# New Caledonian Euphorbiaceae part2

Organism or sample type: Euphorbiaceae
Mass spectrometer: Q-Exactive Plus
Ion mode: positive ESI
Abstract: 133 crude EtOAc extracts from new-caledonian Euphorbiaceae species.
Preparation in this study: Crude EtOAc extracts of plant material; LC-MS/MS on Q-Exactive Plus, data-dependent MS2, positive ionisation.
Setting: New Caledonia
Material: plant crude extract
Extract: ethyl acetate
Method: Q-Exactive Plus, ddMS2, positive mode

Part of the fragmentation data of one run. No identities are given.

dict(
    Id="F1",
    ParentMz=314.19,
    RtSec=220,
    mz_values=[171.1163, 185.0958, 199.1114, 213.1271, 214.1344, 227.1062, 227.1420, 241.1581, 242.1623, 297.1839],
    intensity_values=[6, 17, 58, 15, 16, 10, 7, 100, 10, 10]
)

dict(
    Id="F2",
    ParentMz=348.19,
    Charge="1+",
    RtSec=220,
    mz_values=[163.0748, 199.1113, 200.1156, 213.1268, 214.1337, 215.1398, 241.1583, 242.1617, 314.1870, 315.1909],
    intensity_values=[6, 22, 6, 7, 11, 5, 100, 46, 35, 22]
)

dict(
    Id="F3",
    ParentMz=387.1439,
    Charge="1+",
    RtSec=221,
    mz_values=[137.0594, 285.0761, 299.0545, 300.0600, 313.0700, 313.1060, 314.0733, 354.1075, 369.1335, 387.1432],
    intensity_values=[12, 22, 4, 4, 100, 3, 10, 10, 27, 23]
)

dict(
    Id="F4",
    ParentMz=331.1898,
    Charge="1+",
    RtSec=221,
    mz_values=[95.0856, 135.0804, 145.0651, 163.0753, 163.1115, 177.0907, 181.1226, 187.1115, 285.8534, 313.1789],
    intensity_values=[8, 22, 7, 100, 20, 28, 8, 8, 25, 7]
)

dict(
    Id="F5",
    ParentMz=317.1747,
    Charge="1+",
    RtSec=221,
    mz_values=[187.1115, 189.0907, 203.1064, 215.1064, 243.1378, 269.1531, 281.1533, 287.1637, 299.1640, 317.1743],
    intensity_values=[20, 49, 20, 100, 34, 26, 40, 20, 19, 36]
)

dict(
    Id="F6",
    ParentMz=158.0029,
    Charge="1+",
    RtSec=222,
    mz_values=[55.9351, 78.9975, 97.0079, 106.9922, 115.9642, 117.9597, 125.0026, 128.9508, 135.9453, 146.9612],
    intensity_values=[21, 19, 27, 100, 12, 6, 92, 24, 13, 6]
)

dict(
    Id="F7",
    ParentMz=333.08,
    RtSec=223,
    mz_values=[163.0390, 171.0438, 174.0310, 213.1276, 229.1223, 255.1376, 257.1533, 285.1483, 287.0710, 315.0648],
    intensity_values=[26, 100, 59, 13, 14, 24, 30, 22, 16, 25]
)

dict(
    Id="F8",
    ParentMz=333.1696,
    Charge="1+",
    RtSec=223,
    mz_values=[171.0439, 174.0309, 199.1123, 213.1277, 215.1068, 229.1217, 255.1377, 257.1532, 269.1534, 285.1481],
    intensity_values=[67, 37, 29, 39, 39, 44, 57, 100, 42, 67]
)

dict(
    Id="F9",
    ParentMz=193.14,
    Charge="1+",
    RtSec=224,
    mz_values=[72.0449, 91.0545, 100.0759, 109.0651, 119.0492, 120.0525, 193.1415],
    intensity_values=[4, 1, 7, 1, 100, 15, 11]
)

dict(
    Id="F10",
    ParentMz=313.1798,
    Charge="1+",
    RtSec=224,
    mz_values=[147.0801, 173.0960, 185.0958, 187.1119, 197.0961, 199.1114, 211.1110, 213.1273, 251.1430, 253.1588],
    intensity_values=[67, 60, 33, 48, 42, 100, 53, 44, 29, 30]
)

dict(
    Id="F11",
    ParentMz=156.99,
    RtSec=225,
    mz_values=[53.9397, 74.9380, 78.9974, 92.9484, 97.0078, 106.9921, 115.9641, 125.0025, 126.9554, 133.9745],
    intensity_values=[4, 22, 19, 7, 32, 92, 67, 100, 6, 11]
)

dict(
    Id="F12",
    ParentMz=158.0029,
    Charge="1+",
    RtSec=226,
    mz_values=[55.9350, 78.9974, 97.0079, 106.9921, 115.9641, 117.9596, 125.0025, 128.9507, 135.9452, 146.9611],
    intensity_values=[20, 20, 31, 100, 13, 7, 98, 24, 12, 7]
)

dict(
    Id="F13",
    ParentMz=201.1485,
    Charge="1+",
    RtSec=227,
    mz_values=[57.0341, 57.0705, 58.0738, 67.0548, 89.0601, 103.0756, 109.1013, 127.1117, 145.1220, 201.1479],
    intensity_values=[27, 100, 3, 7, 11, 5, 11, 18, 9, 13]
)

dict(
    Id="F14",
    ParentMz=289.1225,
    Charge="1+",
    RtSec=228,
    mz_values=[57.0706, 109.1013, 145.0073, 151.0179, 163.0176, 181.0283, 231.1178, 249.1270, 251.1068, 261.1272],
    intensity_values=[21, 4, 37, 4, 100, 24, 7, 17, 25, 52]
)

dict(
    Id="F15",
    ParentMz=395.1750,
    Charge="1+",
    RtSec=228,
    mz_values=[57.0705, 96.0809, 98.0967, 99.0998, 175.1140, 182.1540, 294.0892, 311.1166, 312.1187, 395.1721],
    intensity_values=[2, 1, 100, 1, 1, 15, 1, 53, 4, 2]
)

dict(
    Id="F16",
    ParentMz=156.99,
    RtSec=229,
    mz_values=[53.9397, 74.9380, 78.9974, 92.9484, 97.0078, 106.9921, 115.9641, 125.0025, 126.9555, 133.9744],
    intensity_values=[4, 23, 17, 8, 31, 91, 78, 100, 6, 13]
)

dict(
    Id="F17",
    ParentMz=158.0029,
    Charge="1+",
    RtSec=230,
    mz_values=[55.9350, 78.9975, 97.0079, 106.9921, 115.9642, 117.9596, 125.0025, 128.9507, 135.9452, 146.9612],
    intensity_values=[21, 20, 32, 100, 14, 8, 99, 26, 12, 7]
)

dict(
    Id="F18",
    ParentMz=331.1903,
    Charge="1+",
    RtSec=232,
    mz_values=[95.0858, 109.1015, 125.0960, 135.0802, 163.0751, 163.1114, 177.0910, 189.0908, 203.1061, 313.1784],
    intensity_values=[7, 13, 15, 16, 100, 10, 19, 8, 7, 8]
)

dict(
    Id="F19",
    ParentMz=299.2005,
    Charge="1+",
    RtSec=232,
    mz_values=[95.0859, 109.1012, 123.1168, 135.0806, 163.0752, 189.0907, 203.1066, 215.1064, 229.1225, 299.1995],
    intensity_values=[16, 15, 45, 24, 100, 19, 48, 20, 26, 23]
)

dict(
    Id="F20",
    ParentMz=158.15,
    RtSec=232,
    mz_values=[55.9351, 78.9974, 97.0079, 102.0916, 106.9921, 117.9596, 125.0025, 128.9507, 135.9452, 158.1537],
    intensity_values=[24, 21, 29, 20, 100, 10, 96, 30, 15, 45]
)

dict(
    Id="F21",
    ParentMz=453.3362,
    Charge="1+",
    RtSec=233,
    mz_values=[95.0859, 119.0857, 121.1012, 145.1012, 147.1167, 159.1166, 175.1481, 187.1478, 189.1635, 201.1635],
    intensity_values=[65, 65, 49, 56, 45, 64, 58, 61, 100, 99]
)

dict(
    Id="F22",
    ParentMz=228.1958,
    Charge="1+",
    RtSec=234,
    mz_values=[55.0549, 67.0548, 69.0704, 81.0703, 83.0860, 95.0858, 97.1014, 109.1014, 175.1476, 212.0657],
    intensity_values=[22, 32, 21, 45, 35, 100, 20, 50, 19, 19]
)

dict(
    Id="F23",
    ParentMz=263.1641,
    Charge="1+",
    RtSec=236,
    mz_values=[67.0548, 69.0705, 81.0704, 93.0703, 95.0858, 123.0441, 133.1012, 147.0804, 147.1163, 161.0959],
    intensity_values=[8, 7, 9, 6, 9, 100, 13, 12, 6, 9]
)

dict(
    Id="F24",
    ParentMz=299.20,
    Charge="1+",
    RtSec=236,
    mz_values=[147.0802, 173.0961, 185.0959, 197.0958, 199.1115, 211.1116, 239.1426, 267.1739, 281.1894, 299.1999],
    intensity_values=[87, 69, 53, 100, 69, 78, 66, 91, 76, 73]
)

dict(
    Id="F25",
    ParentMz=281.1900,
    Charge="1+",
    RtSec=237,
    mz_values=[81.0704, 95.0859, 173.0962, 187.1115, 197.0960, 199.1121, 211.1117, 225.1272, 239.1433, 281.1897],
    intensity_values=[17, 37, 21, 47, 20, 18, 44, 48, 31, 100]
)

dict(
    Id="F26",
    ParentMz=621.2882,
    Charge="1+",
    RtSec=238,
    mz_values=[124.0500, 193.1194, 235.1662, 293.1717, 302.2536, 421.2185, 437.2139, 438.2182, 591.2332, 621.2867],
    intensity_values=[5, 3, 3, 16, 3, 4, 47, 4, 3, 100]
)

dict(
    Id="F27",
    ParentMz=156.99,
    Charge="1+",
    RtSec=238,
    mz_values=[74.9380, 78.9974, 92.9483, 97.0078, 102.0915, 106.9921, 115.9641, 125.0024, 126.9553, 133.9744],
    intensity_values=[22, 17, 6, 32, 5, 94, 73, 100, 5, 12]
)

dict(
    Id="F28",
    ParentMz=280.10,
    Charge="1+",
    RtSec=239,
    mz_values=[67.0547, 71.0859, 81.0702, 95.0857, 149.0232, 201.0462, 202.0502, 219.0567, 220.0600, 280.0961],
    intensity_values=[5, 4, 5, 6, 14, 34, 4, 100, 18, 97]
)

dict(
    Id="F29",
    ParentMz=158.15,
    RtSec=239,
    mz_values=[55.9350, 78.9974, 97.0078, 102.0915, 106.9921, 117.9595, 125.0025, 128.9507, 135.9452, 158.1537],
    intensity_values=[23, 20, 31, 9, 100, 10, 99, 29, 13, 20]
)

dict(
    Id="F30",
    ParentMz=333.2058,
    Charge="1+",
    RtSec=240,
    mz_values=[163.0748, 188.1195, 212.1196, 214.1349, 267.1737, 268.1771, 282.1966, 300.2078, 301.2116, 310.9652],
    intensity_values=[10, 10, 4, 7, 100, 9, 9, 72, 8, 4]
)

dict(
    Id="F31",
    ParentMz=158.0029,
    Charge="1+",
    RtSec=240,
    mz_values=[55.9350, 78.9974, 97.0078, 102.0915, 106.9921, 115.9641, 117.9595, 125.0024, 128.9507, 135.9451],
    intensity_values=[18, 20, 29, 8, 100, 16, 8, 91, 23, 11]
)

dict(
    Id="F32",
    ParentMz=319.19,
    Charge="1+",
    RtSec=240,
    mz_values=[95.0859, 121.1014, 149.0596, 150.0633, 165.0544, 166.0576, 191.0702, 215.1069, 251.1429, 283.1718],
    intensity_values=[3, 12, 15, 12, 100, 6, 3, 11, 7, 5]
)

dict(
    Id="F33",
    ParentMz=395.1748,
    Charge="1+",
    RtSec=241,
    mz_values=[57.0706, 85.0652, 98.0967, 99.1001, 182.1537, 214.0283, 311.0797, 311.1166, 312.1189, 395.1761],
    intensity_values=[1, 1, 100, 2, 12, 1, 1, 40, 2, 1]
)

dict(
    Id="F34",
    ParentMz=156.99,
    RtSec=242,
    mz_values=[74.9380, 78.9975, 92.9484, 97.0079, 102.0915, 106.9921, 115.9641, 125.0025, 126.9553, 133.9745],
    intensity_values=[25, 18, 9, 33, 4, 94, 85, 100, 5, 15]
)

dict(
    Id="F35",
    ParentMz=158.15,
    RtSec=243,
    mz_values=[55.9350, 78.9974, 97.0078, 106.9921, 117.9595, 125.0025, 128.9507, 135.9452, 146.9612, 158.1537],
    intensity_values=[23, 19, 34, 98, 10, 100, 28, 14, 8, 15]
)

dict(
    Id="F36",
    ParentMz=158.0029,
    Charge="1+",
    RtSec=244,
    mz_values=[55.9350, 78.9974, 97.0078, 102.0915, 106.9921, 115.9641, 117.9595, 125.0024, 128.9506, 135.9451],
    intensity_values=[18, 19, 28, 6, 100, 15, 8, 88, 23, 12]
)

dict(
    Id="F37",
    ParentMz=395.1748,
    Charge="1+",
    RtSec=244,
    mz_values=[57.0704, 69.0702, 85.0653, 96.0809, 98.0967, 99.1000, 182.1539, 311.1163, 312.1192, 395.1739],
    intensity_values=[2, 1, 2, 2, 100, 2, 20, 50, 4, 2]
)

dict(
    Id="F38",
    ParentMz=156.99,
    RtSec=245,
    mz_values=[53.9397, 74.9380, 78.9974, 92.9483, 97.0079, 106.9921, 115.9641, 125.0025, 126.9553, 133.9745],
    intensity_values=[4, 28, 18, 8, 32, 92, 95, 100, 6, 16]
)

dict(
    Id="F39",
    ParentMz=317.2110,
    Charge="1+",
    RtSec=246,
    mz_values=[93.0699, 95.0858, 105.0699, 121.1012, 133.1012, 135.0801, 147.1169, 163.0751, 281.1881, 317.2108],
    intensity_values=[13, 11, 12, 13, 11, 14, 10, 100, 23, 35]
)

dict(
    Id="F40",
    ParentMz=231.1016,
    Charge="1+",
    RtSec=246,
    mz_values=[157.1010, 167.0851, 170.0723, 171.0802, 172.0837, 185.0958, 186.0990, 189.0907, 213.0908, 231.1013],
    intensity_values=[8, 4, 21, 100, 8, 79, 7, 27, 7, 11]
)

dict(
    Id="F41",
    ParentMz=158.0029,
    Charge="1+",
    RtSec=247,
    mz_values=[55.9351, 74.9380, 78.9975, 97.0079, 106.9922, 115.9642, 117.9596, 125.0025, 128.9507, 135.9453],
    intensity_values=[17, 7, 20, 28, 100, 17, 10, 97, 21, 11]
)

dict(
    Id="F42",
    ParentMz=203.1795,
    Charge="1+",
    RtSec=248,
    mz_values=[81.0703, 84.9601, 95.0858, 105.0701, 107.0858, 109.1013, 121.1012, 133.1012, 147.1167, 203.1792],
    intensity_values=[17, 28, 53, 17, 31, 36, 20, 23, 41, 100]
)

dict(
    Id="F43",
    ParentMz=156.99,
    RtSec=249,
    mz_values=[53.9397, 74.9380, 78.9974, 92.9483, 97.0078, 106.9921, 115.9641, 125.0025, 126.9553, 133.9745],
    intensity_values=[4, 27, 17, 9, 31, 92, 87, 100, 4, 15]
)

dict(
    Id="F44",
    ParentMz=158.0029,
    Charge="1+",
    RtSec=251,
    mz_values=[55.9351, 74.9380, 78.9975, 97.0079, 106.9922, 115.9642, 117.9596, 125.0025, 128.9507, 135.9452],
    intensity_values=[18, 7, 20, 32, 100, 16, 9, 98, 22, 10]
)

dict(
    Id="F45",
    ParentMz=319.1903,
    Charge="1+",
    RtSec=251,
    mz_values=[187.1116, 199.1119, 213.1272, 215.1065, 227.1425, 241.1222, 255.1743, 265.1582, 283.1689, 301.1793],
    intensity_values=[70, 25, 22, 49, 22, 36, 66, 23, 61, 100]
)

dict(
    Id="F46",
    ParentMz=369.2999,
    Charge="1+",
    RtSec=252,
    mz_values=[57.0705, 67.0548, 71.0861, 81.0703, 93.0702, 95.0858, 107.0857, 109.1013, 121.1011, 135.1165],
    intensity_values=[68, 60, 35, 100, 52, 77, 40, 53, 47, 37]
)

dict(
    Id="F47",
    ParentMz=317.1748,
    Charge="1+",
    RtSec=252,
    mz_values=[97.0651, 109.1014, 135.0802, 137.0959, 151.1115, 159.0803, 165.0544, 179.1065, 205.0857, 317.1738],
    intensity_values=[15, 35, 18, 19, 30, 43, 100, 19, 20, 38]
)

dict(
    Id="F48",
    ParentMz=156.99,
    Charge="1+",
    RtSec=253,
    mz_values=[74.9380, 78.9975, 92.9484, 97.0079, 106.9922, 110.0715, 115.9642, 125.0025, 126.9555, 133.9745],
    intensity_values=[27, 18, 8, 32, 89, 3, 87, 100, 4, 14]
)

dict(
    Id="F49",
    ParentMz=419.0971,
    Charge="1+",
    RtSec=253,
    mz_values=[343.0450, 346.0316, 357.0598, 361.0548, 371.0403, 375.0710, 389.0500, 390.0529, 404.0739, 405.0781],
    intensity_values=[7, 2, 4, 5, 8, 27, 100, 11, 24, 4]
)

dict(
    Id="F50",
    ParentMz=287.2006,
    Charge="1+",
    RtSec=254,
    mz_values=[109.1014, 133.1013, 135.1169, 157.1011, 171.1166, 191.1065, 203.1066, 217.1219, 227.1792, 287.2004],
    intensity_values=[36, 33, 33, 50, 33, 81, 100, 52, 56, 85]
)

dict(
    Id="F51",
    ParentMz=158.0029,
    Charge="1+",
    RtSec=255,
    mz_values=[55.9351, 74.9381, 78.9975, 97.0079, 106.9922, 115.9642, 117.9596, 125.0026, 128.9508, 135.9453],
    intensity_values=[15, 6, 20, 27, 100, 16, 10, 92, 20, 9]
)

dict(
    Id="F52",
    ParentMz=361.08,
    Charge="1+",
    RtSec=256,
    mz_values=[286.0423, 300.0584, 314.0376, 329.0611, 330.0320, 330.0645, 344.0502, 345.0558, 346.0580, 361.0816],
    intensity_values=[6, 7, 15, 57, 19, 15, 14, 100, 33, 25]
)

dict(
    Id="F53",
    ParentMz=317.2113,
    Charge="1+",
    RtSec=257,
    mz_values=[95.0860, 107.0858, 109.1014, 119.0857, 121.1013, 133.1012, 135.0806, 135.1169, 175.1118, 177.0910],
    intensity_values=[47, 82, 54, 44, 51, 54, 72, 100, 48, 69]
)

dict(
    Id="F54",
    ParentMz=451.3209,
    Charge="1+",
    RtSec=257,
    mz_values=[95.0860, 107.0859, 119.0857, 121.1014, 133.1012, 145.1013, 159.1168, 187.1481, 201.1638, 213.1639],
    intensity_values=[75, 90, 97, 78, 74, 76, 73, 100, 84, 76]
)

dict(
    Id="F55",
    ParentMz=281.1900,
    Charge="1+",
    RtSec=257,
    mz_values=[145.0648, 155.0855, 169.1013, 183.1167, 197.1325, 211.1481, 225.1274, 239.1429, 253.1949, 281.1898],
    intensity_values=[33, 37, 29, 30, 38, 93, 39, 54, 63, 100]
)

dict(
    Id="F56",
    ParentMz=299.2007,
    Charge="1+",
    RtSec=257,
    mz_values=[107.0858, 109.1015, 123.1169, 135.0806, 135.1169, 175.1118, 211.1481, 217.1223, 281.1902, 299.2002],
    intensity_values=[44, 37, 35, 68, 73, 33, 52, 100, 50, 54]
)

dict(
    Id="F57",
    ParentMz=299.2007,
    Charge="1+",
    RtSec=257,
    mz_values=[107.0859, 123.1170, 135.0806, 135.1169, 145.0648, 175.1118, 211.1481, 217.1224, 281.1899, 299.2003],
    intensity_values=[46, 36, 64, 75, 33, 34, 50, 100, 39, 36]
)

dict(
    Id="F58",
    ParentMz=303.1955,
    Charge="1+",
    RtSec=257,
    mz_values=[121.1014, 149.0598, 149.0962, 175.1118, 187.1118, 189.0910, 199.1118, 201.1276, 267.1743, 303.1955],
    intensity_values=[4, 16, 2, 4, 1, 2, 12, 1, 1, 100]
)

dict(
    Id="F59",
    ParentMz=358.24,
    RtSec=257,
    mz_values=[299.2005, 300.0267, 313.0350, 315.0501, 316.2275, 328.0576, 329.0288, 343.0447, 344.0525, 358.2376],
    intensity_values=[9, 7, 13, 9, 7, 55, 21, 11, 100, 24]
)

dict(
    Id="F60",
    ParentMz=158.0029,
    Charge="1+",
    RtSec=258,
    mz_values=[55.9351, 74.9381, 78.9975, 97.0080, 106.9923, 115.9643, 117.9597, 125.0027, 128.9509, 135.9453],
    intensity_values=[16, 7, 19, 30, 100, 18, 10, 94, 19, 10]
)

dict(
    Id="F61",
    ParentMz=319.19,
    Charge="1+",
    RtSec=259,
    mz_values=[121.0649, 187.1118, 199.1119, 215.1062, 223.1116, 227.1428, 241.1227, 255.1747, 283.1693, 301.1805],
    intensity_values=[28, 26, 26, 27, 21, 63, 26, 56, 100, 41]
)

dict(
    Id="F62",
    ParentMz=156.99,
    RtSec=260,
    mz_values=[74.9381, 78.9975, 92.9484, 97.0079, 106.9922, 113.9640, 115.9642, 125.0025, 126.9555, 133.9746],
    intensity_values=[28, 18, 10, 31, 94, 4, 94, 100, 4, 16]
)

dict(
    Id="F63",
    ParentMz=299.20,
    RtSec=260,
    mz_values=[97.0651, 125.0960, 160.0883, 197.0960, 199.1118, 201.1271, 217.1217, 241.1581, 283.1690, 299.1988],
    intensity_values=[49, 54, 51, 100, 51, 73, 42, 46, 93, 51]
)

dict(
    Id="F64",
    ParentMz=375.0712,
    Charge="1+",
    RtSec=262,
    mz_values=[316.0573, 329.0285, 342.0367, 343.0410, 344.0525, 345.0236, 359.0394, 360.0470, 361.0504, 375.0705],
    intensity_values=[10, 17, 74, 9, 23, 21, 9, 100, 8, 88]
)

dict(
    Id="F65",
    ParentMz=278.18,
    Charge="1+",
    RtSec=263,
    mz_values=[57.0705, 61.0113, 93.0703, 149.0231, 179.1065, 180.1100, 219.1382, 235.1689, 236.1722, 278.1826],
    intensity_values=[14, 2, 3, 4, 9, 2, 2, 100, 31, 9]
)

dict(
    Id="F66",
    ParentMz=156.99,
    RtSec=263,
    mz_values=[74.9380, 78.9975, 92.9484, 97.0079, 106.9922, 114.9664, 115.9642, 125.0025, 126.9555, 133.9746],
    intensity_values=[31, 16, 10, 31, 88, 3, 100, 95, 3, 17]
)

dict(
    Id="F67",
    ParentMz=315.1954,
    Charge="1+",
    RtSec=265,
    mz_values=[81.0702, 95.0856, 121.1011, 123.1167, 135.0802, 163.0751, 165.1272, 189.0907, 229.1221, 297.1854],
    intensity_values=[8, 9, 14, 18, 12, 80, 100, 30, 14, 9]
)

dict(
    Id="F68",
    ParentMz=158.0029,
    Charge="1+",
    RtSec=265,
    mz_values=[55.9351, 74.9380, 78.9975, 97.0079, 106.9922, 115.9642, 117.9596, 125.0025, 128.9508, 135.9453],
    intensity_values=[16, 7, 18, 29, 100, 19, 10, 98, 18, 9]
)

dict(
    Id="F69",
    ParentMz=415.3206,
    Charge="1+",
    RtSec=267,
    mz_values=[81.0703, 95.0858, 109.1012, 121.1007, 123.1168, 135.1168, 137.1324, 147.1165, 173.1320, 201.1635],
    intensity_values=[55, 81, 29, 14, 36, 16, 100, 14, 15, 16]
)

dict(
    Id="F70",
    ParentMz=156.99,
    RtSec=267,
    mz_values=[53.9397, 74.9380, 78.9975, 92.9484, 97.0079, 106.9921, 115.9642, 125.0025, 126.9554, 133.9745],
    intensity_values=[3, 31, 17, 10, 32, 94, 99, 100, 4, 17]
)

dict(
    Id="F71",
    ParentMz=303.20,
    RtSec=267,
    mz_values=[121.1011, 149.0596, 175.0751, 175.1119, 187.1120, 199.1115, 200.1152, 201.1270, 213.1270, 267.1740],
    intensity_values=[12, 100, 9, 6, 7, 67, 5, 6, 5, 8]
)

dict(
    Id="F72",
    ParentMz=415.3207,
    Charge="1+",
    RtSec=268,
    mz_values=[57.0705, 67.0547, 81.0704, 95.0859, 109.1015, 121.1011, 123.1167, 137.1324, 138.1360, 161.1318],
    intensity_values=[16, 13, 70, 100, 38, 14, 34, 93, 17, 14]
)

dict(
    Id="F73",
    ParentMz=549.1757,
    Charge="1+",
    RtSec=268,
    mz_values=[427.0798, 429.0971, 443.0658, 454.1028, 455.1081, 457.0901, 458.0900, 459.1078, 472.1142, 487.1373],
    intensity_values=[15, 21, 65, 18, 12, 100, 12, 17, 39, 46]
)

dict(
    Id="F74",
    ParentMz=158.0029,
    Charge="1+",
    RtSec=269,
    mz_values=[55.9351, 74.9380, 78.9975, 97.0079, 106.9922, 115.9642, 117.9596, 125.0025, 128.9508, 135.9453],
    intensity_values=[15, 9, 20, 28, 100, 23, 12, 98, 19, 9]
)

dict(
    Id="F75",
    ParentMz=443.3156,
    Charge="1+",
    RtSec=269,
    mz_values=[69.0704, 81.0704, 95.0858, 107.0857, 109.1013, 121.1013, 123.1169, 135.1166, 137.1324, 149.1330],
    intensity_values=[14, 76, 99, 15, 36, 16, 44, 17, 100, 17]
)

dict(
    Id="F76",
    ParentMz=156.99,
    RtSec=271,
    mz_values=[63.9785, 74.9381, 78.9976, 92.9485, 97.0080, 106.9923, 115.9643, 125.0027, 126.9557, 133.9747],
    intensity_values=[4, 33, 18, 9, 30, 90, 100, 98, 4, 17]
)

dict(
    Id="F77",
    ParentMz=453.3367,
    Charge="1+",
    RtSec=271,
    mz_values=[95.0859, 107.0858, 109.1015, 119.0858, 121.1013, 133.1013, 159.1168, 187.1482, 189.1638, 201.1638],
    intensity_values=[62, 58, 41, 60, 54, 48, 47, 54, 88, 100]
)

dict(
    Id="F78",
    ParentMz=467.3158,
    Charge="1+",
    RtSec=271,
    mz_values=[95.0860, 107.0859, 119.0859, 121.1016, 133.1013, 145.1010, 187.1478, 189.1643, 201.1643, 467.3199],
    intensity_values=[59, 63, 100, 87, 50, 69, 71, 60, 60, 55]
)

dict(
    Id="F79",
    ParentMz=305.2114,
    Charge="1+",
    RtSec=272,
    mz_values=[107.0859, 119.0857, 135.1168, 145.1013, 161.1328, 171.1167, 173.1326, 185.1326, 187.1482, 241.1949],
    intensity_values=[62, 69, 45, 45, 44, 54, 87, 55, 100, 81]
)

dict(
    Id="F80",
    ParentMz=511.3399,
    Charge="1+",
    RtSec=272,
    mz_values=[53.0176, 201.8914, 467.3501, 468.3545, 511.3404],
    intensity_values=[1, 1, 45, 8, 100]
)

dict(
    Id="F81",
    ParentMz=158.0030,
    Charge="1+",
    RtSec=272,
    mz_values=[55.9351, 74.9381, 78.9976, 97.0080, 106.9923, 115.9643, 117.9597, 125.0027, 128.9509, 135.9454],
    intensity_values=[14, 9, 20, 29, 100, 19, 10, 91, 16, 8]
)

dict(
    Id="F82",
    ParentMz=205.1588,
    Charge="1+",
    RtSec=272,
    mz_values=[81.0704, 95.0859, 105.0702, 123.1170, 131.0856, 145.1012, 173.1324, 175.1481, 187.1482, 205.1586],
    intensity_values=[52, 41, 46, 85, 36, 83, 40, 100, 48, 56]
)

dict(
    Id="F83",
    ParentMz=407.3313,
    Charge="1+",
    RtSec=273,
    mz_values=[95.0860, 107.0859, 109.1014, 119.0858, 121.1014, 133.1013, 173.1325, 187.1481, 213.1638, 215.1794],
    intensity_values=[47, 38, 38, 32, 40, 31, 36, 100, 50, 34]
)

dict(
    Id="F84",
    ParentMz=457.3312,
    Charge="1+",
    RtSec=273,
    mz_values=[57.0707, 67.0549, 69.0705, 81.0704, 95.0859, 109.1015, 121.1014, 123.1170, 137.1325, 138.1358],
    intensity_values=[11, 13, 11, 83, 100, 42, 11, 45, 94, 15]
)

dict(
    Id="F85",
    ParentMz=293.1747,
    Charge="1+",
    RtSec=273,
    mz_values=[83.0133, 95.0860, 123.0807, 125.0963, 135.1168, 141.0546, 151.0756, 151.1119, 153.1274, 275.0049],
    intensity_values=[100, 44, 44, 42, 13, 41, 11, 21, 58, 12]
)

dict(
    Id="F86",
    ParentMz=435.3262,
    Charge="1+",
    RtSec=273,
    mz_values=[95.0860, 107.0859, 119.0857, 133.1013, 159.1169, 173.1326, 175.1483, 189.1637, 201.1637, 213.1640],
    intensity_values=[60, 62, 63, 56, 76, 52, 68, 54, 100, 64]
)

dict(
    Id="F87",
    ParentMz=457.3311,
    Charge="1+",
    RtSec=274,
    mz_values=[64.0015, 81.0704, 95.0859, 107.0862, 109.1014, 119.0856, 121.1014, 123.1170, 135.1169, 137.1324],
    intensity_values=[25, 68, 100, 14, 37, 12, 12, 44, 15, 87]
)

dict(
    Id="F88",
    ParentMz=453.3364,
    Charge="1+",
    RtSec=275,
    mz_values=[95.0858, 107.0858, 119.0856, 121.1011, 133.1011, 145.1012, 159.1168, 187.1481, 189.1637, 201.1634],
    intensity_values=[93, 86, 83, 67, 66, 59, 69, 69, 76, 100]
)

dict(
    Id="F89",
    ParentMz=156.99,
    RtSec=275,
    mz_values=[74.9381, 78.9975, 92.9485, 97.0079, 106.9922, 110.0715, 115.9642, 125.0026, 126.9555, 133.9746],
    intensity_values=[28, 16, 9, 29, 85, 3, 100, 93, 3, 16]
)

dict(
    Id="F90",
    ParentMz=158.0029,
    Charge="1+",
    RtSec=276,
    mz_values=[55.9351, 74.9380, 78.9975, 97.0079, 106.9921, 115.9642, 117.9596, 125.0025, 128.9507, 135.9453],
    intensity_values=[14, 8, 20, 29, 100, 21, 12, 94, 16, 9]
)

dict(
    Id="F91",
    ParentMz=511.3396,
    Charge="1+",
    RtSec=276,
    mz_values=[66.0209, 96.9472, 204.9847, 205.2639, 256.2599, 279.1258, 354.9108, 403.7493, 467.3486, 511.3395],
    intensity_values=[10, 2, 3, 3, 2, 2, 2, 3, 12, 100]
)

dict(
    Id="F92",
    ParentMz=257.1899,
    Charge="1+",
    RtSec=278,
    mz_values=[69.0704, 121.0648, 147.0804, 159.0802, 161.0959, 173.0959, 175.1116, 187.1116, 201.1272, 257.1896],
    intensity_values=[28, 35, 34, 28, 62, 100, 22, 42, 35, 22]
)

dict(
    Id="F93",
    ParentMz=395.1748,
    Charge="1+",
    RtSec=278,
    mz_values=[65.0510, 81.0705, 85.0653, 96.0814, 98.0967, 99.0999, 147.1162, 182.1536, 311.1168, 312.1216],
    intensity_values=[6, 1, 1, 1, 100, 1, 1, 15, 50, 3]
)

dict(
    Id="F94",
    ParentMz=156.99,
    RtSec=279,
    mz_values=[72.9375, 74.9380, 78.9975, 92.9484, 97.0079, 106.9921, 115.9642, 125.0025, 126.9553, 133.9745],
    intensity_values=[3, 30, 14, 9, 25, 74, 100, 82, 3, 18]
)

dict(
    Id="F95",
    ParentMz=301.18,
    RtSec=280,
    mz_values=[95.0858, 97.0651, 109.1014, 149.0596, 175.1116, 189.0907, 199.1114, 215.1063, 255.2105, 301.1795],
    intensity_values=[4, 3, 3, 11, 8, 3, 7, 3, 3, 100]
)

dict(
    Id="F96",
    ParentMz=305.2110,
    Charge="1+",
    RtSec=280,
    mz_values=[95.0859, 107.0858, 119.0857, 145.1011, 173.0961, 173.1323, 187.1481, 188.1556, 215.1430, 241.1946],
    intensity_values=[58, 57, 66, 74, 64, 100, 83, 72, 49, 87]
)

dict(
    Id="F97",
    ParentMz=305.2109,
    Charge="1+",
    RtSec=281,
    mz_values=[95.0858, 107.0857, 119.0857, 145.1012, 171.1167, 173.0961, 173.1324, 187.1480, 188.1553, 241.1949],
    intensity_values=[46, 46, 62, 81, 55, 64, 100, 75, 71, 67]
)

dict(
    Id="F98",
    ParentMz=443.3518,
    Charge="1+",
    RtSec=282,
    mz_values=[81.0704, 95.0859, 109.1015, 121.1015, 123.1169, 137.1325, 175.1481, 199.1478, 201.1638, 245.1533],
    intensity_values=[75, 100, 57, 20, 55, 86, 18, 28, 45, 24]
)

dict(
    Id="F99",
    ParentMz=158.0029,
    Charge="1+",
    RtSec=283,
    mz_values=[55.9351, 74.9381, 78.9975, 97.0080, 106.9922, 115.9643, 117.9597, 125.0026, 128.9508, 135.9454],
    intensity_values=[12, 10, 20, 32, 98, 26, 14, 100, 16, 9]
)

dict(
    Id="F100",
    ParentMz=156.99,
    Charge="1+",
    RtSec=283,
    mz_values=[72.9377, 74.9381, 78.9975, 92.9485, 97.0080, 106.9922, 115.9643, 125.0026, 126.9557, 133.9746],
    intensity_values=[2, 31, 15, 10, 24, 76, 100, 80, 2, 17]
)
